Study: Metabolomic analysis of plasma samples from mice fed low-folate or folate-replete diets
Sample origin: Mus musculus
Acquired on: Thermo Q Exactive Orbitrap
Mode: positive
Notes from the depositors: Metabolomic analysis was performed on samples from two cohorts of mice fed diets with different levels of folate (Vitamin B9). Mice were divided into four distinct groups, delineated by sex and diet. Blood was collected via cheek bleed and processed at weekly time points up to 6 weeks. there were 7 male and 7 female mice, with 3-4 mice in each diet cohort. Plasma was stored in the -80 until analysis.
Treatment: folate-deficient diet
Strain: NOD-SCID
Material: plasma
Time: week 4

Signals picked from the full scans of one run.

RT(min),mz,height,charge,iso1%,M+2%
1.92,124.083,7.5e5,-,-,-
1.92,483.363,6.7e5,-,-,-
1.92,480.344,6.5e5,-,-,-
1.92,648.379,6.5e5,-,-,-
1.92,580.433,5.4e5,-,-,-
1.92,166.063,4.9e5,-,-,-
1.92,71.072,4.8e5,-,-,-
1.92,86.095,4.6e5,-,-,-
1.92,524.055,4.3e5,-,-,-
1.92,86.096,3.3e5,-,-,-
1.94,184.069,9.8e5,-,-,-
1.94,398.326,9.5e5,1,42,-
1.94,557.347,7.4e5,-,-,-
1.94,506.358,7.3e5,-,-,-
1.94,608.386,7.2e5,-,-,-
1.94,272.222,6.5e5,-,-,-
1.94,502.331,5.9e5,-,-,-
1.94,421.259,4.8e5,-,-,-
1.94,373.314,4.8e5,-,-,-
1.94,123.080,4.7e5,-,-,-
1.94,221.154,4.4e5,-,-,-
1.96,163.133,8.2e5,-,-,-
1.96,540.366,7.5e5,-,-,-
1.96,564.358,6.1e5,-,-,-
1.96,785.648,5.9e5,-,-,-
1.96,89.842,5.3e5,-,-,-
1.96,692.404,4.4e5,-,-,-
1.97,104.105,8.0e5,-,-,-
1.97,496.637,8.0e5,-,-,-
1.97,104.107,6.9e5,-,-,-
1.97,368.279,6.5e5,-,-,-
1.97,604.354,6.2e5,-,-,-
1.97,520.658,6.2e5,-,-,-
1.97,652.410,5.7e5,-,-,-
1.97,816.639,4.1e5,-,-,-
1.99,255.159,8.1e5,-,-,-
1.99,503.332,4.6e5,-,-,-
1.99,285.094,3.1e5,-,-,-
2.01,560.328,5.5e5,-,-,-
2.01,371.298,4.3e5,-,-,-
2.01,109.101,4.2e5,-,-,-
2.01,166.026,3.2e5,-,-,-
2.03,216.196,7.8e5,-,-,-
2.03,179.128,7.6e5,-,-,-
2.03,87.287,5.6e5,-,-,-
2.05,433.331,2.8e5,-,-,-
2.05,608.464,2.8e5,-,-,-
2.07,163.148,7.3e5,-,-,-
2.07,155.107,5.3e5,-,-,-
2.07,230.248,5.0e5,-,-,-
2.09,344.279,7.2e5,-,-,-
2.09,184.069,6.1e5,-,-,-
2.09,209.154,4.5e5,-,-,-
2.09,343.295,4.4e5,-,-,-
2.09,211.144,4.3e5,-,-,-
2.09,118.065,3.8e5,-,-,-
2.09,862.628,3.8e5,-,-,-
2.09,227.164,3.5e5,-,-,-
2.09,323.206,3.3e5,-,-,-
2.09,258.110,2.6e5,-,-,-
2.11,181.159,5.0e5,-,-,-
2.11,86.060,4.2e5,-,-,-
2.11,792.587,4.1e5,-,-,-
2.11,788.661,3.4e5,-,-,-
2.11,89.842,3.0e5,-,-,-
2.11,707.426,2.3e5,-,-,-
2.13,327.201,9.8e5,-,-,-
2.13,107.070,9.0e5,-,-,-
2.13,158.117,8.7e5,-,-,-
2.13,299.139,4.7e5,-,-,-
2.13,513.338,3.8e5,-,-,-
2.13,593.333,3.0e5,-,-,-
2.15,83.060,9.2e5,-,-,-
2.15,87.175,8.9e5,-,-,-
2.15,299.350,8.0e5,-,-,-
2.15,165.113,5.9e5,-,-,-
2.15,90.091,4.4e5,-,-,-
2.15,430.380,4.1e5,-,-,-
2.15,342.263,4.0e5,-,-,-
2.15,580.434,2.7e5,-,-,-
2.17,135.059,7.6e5,-,-,-
2.17,106.086,6.7e5,-,-,-
2.17,358.259,3.4e5,-,-,-
2.17,221.154,3.0e5,-,-,-
2.17,139.112,2.2e5,-,-,-
2.17,115.075,2.0e5,-,-,-
2.19,223.169,8.0e5,-,-,-
2.19,240.159,6.0e5,-,-,-
2.19,290.232,5.3e5,-,-,-
2.19,92.044,5.0e5,-,-,-
2.19,202.108,4.7e5,-,-,-
2.19,382.271,4.4e5,-,-,-
2.19,197.128,3.9e5,-,-,-
2.19,85.065,3.3e5,-,-,-
2.19,601.266,3.0e5,-,-,-
2.19,151.112,2.5e5,-,-,-
2.21,286.201,9.7e5,-,-,-
2.21,192.160,9.2e5,-,-,-
2.21,177.112,7.8e5,-,-,-
2.21,813.680,7.5e5,1,45,-
2.21,168.066,7.1e5,-,-,-
2.21,274.183,6.1e5,-,-,-
2.21,174.113,6.1e5,-,-,-
2.21,172.097,5.9e5,-,-,-
2.21,378.240,5.5e5,-,-,-
2.21,84.620,5.2e5,-,-,-
2.21,440.240,4.0e5,-,-,-
2.21,158.081,3.8e5,-,-,-
2.21,128.107,3.7e5,-,-,-
2.21,135.116,3.7e5,-,-,-
2.21,824.615,3.6e5,-,-,-
2.21,84.044,3.5e5,-,-,-
2.21,823.958,3.4e5,-,-,-
2.21,92.676,3.0e5,-,-,-
2.21,167.107,2.9e5,-,-,-
2.21,854.555,2.8e5,-,-,-
2.21,574.317,2.7e5,-,-,-
2.21,189.641,1.7e5,-,-,-
2.22,91.971,8.1e5,-,-,-
2.22,758.639,6.1e5,-,-,-
2.22,189.113,5.0e5,-,-,-
2.22,176.092,4.6e5,-,-,-
2.22,92.007,4.1e5,-,-,-
2.22,279.159,3.8e5,-,-,-
2.22,92.602,3.3e5,-,-,-
2.22,506.360,3.3e5,-,-,-
2.22,91.970,3.0e5,-,-,-
2.22,186.113,2.5e5,-,-,-
2.24,87.175,7.5e5,-,-,-
2.24,90.177,4.4e5,-,-,-
2.24,621.565,4.2e5,-,-,-
2.24,911.475,3.8e5,-,-,-
2.24,636.556,3.2e5,-,-,-
2.24,804.402,2.3e5,-,-,-
2.24,799.600,1.7e5,-,-,-
2.24,860.612,1.4e5,-,-,-
2.26,219.106,5.8e5,-,-,-
2.26,194.085,4.2e5,-,-,-
2.26,820.583,2.8e5,-,-,-
2.26,345.247,2.4e5,-,-,-
2.26,802.625,2.1e5,-,-,-
2.28,840.641,2.1e5,-,-,-
2.28,672.910,1.3e5,-,-,-
2.30,176.128,6.2e5,-,-,-
2.30,166.086,5.5e5,-,-,-
2.30,212.149,5.2e5,-,-,-
2.30,84.620,4.4e5,-,-,-
2.30,208.097,4.3e5,-,-,-
2.30,279.134,2.8e5,-,-,-
2.30,792.552,1.8e5,-,-,-
2.30,820.619,1.8e5,-,-,-
2.30,190.050,1.4e5,-,-,-
2.32,787.662,3.8e5,-,-,-
2.32,863.633,1.9e5,-,-,-
2.32,190.098,1.3e5,-,-,-
2.32,183.102,1.2e5,-,-,-
2.34,888.568,2.2e5,-,-,-
2.34,136.022,2.1e5,-,-,-
2.34,634.539,1.5e5,-,-,-
2.34,218.085,1.4e5,-,-,-
2.36,840.398,2.5e5,-,-,-
2.36,92.676,2.2e5,-,-,-
2.36,829.553,1.6e5,-,-,-
2.36,747.607,1.5e5,-,-,-
2.36,791.621,1.4e5,-,-,-
2.36,766.535,1.3e5,-,-,-
2.36,825.618,1.2e5,-,-,-
2.36,206.140,1.1e5,-,-,-
2.38,836.076,8.5e5,-,-,-
2.38,251.150,5.7e5,-,-,-
2.38,106.065,5.1e5,-,-,-
2.38,212.105,3.3e5,-,-,-
2.38,842.737,2.6e5,3,106,-
2.38,126.074,2.5e5,-,-,-
2.38,315.174,1.8e5,-,-,-
2.40,120.081,6.0e5,-,-,-
2.40,271.238,3.1e5,-,-,-
2.40,166.053,1.8e5,-,-,-
2.40,752.556,1.1e5,-,-,-
2.42,212.084,3.2e5,-,-,-
2.42,841.066,2.5e5,-,-,-
2.42,92.602,1.7e5,-,-,-
2.42,122.027,1.2e5,-,-,-
2.44,124.043,3.0e5,-,-,-
2.44,172.152,1.7e5,-,-,-
2.44,794.566,1.4e5,-,-,-
2.44,138.066,1.2e5,-,-,-
2.46,170.118,1.8e5,-,-,-
2.46,799.667,1.8e5,-,-,-
2.46,144.102,1.8e5,-,-,-
2.46,934.462,1.1e5,-,-,-
2.48,134.027,8.1e5,-,-,-
2.48,181.026,8.1e5,-,-,-
2.48,146.118,1.6e5,-,-,-
2.48,163.133,1.5e5,-,-,-
2.48,353.207,1.5e5,-,-,-
2.48,137.096,1.1e5,-,-,-
2.48,92.713,8.7e4,-,-,-
2.48,174.058,8.5e4,-,-,-
2.50,91.054,4.7e5,-,-,-
